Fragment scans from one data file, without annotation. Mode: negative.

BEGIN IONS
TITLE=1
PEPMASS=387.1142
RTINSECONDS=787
341.178 100
END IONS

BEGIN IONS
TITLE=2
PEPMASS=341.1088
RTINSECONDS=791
178.994 100
161.024 22
143.039 23
130.995 6
119.024 12
112.902 17
100.972 6
END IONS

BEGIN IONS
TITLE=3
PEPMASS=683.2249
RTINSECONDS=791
341.168 100
END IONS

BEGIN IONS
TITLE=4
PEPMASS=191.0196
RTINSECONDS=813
172.986 20
110.902 100
END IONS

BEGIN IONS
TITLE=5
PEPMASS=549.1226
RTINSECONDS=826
503.364 19
323.136 21
207.058 100
END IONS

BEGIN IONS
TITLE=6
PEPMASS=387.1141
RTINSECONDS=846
341.161 100
END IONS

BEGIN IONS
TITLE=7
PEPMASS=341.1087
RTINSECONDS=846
178.990 100
160.967 20
142.934 19
130.974 7
118.936 10
112.945 20
100.949 8
END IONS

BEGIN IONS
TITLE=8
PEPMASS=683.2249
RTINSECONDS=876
341.152 100
END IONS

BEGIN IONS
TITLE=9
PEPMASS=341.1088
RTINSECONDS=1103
178.919 100
161.055 19
148.996 4
143.038 21
130.939 5
118.872 16
112.989 17
101.012 6
END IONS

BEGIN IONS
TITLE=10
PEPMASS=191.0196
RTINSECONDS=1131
172.903 21
110.976 100
END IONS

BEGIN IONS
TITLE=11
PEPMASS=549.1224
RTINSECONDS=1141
503.302 17
323.195 12
206.998 100
END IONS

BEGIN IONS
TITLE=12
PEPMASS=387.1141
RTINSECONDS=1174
341.181 100
END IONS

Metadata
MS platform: LTQ-FT
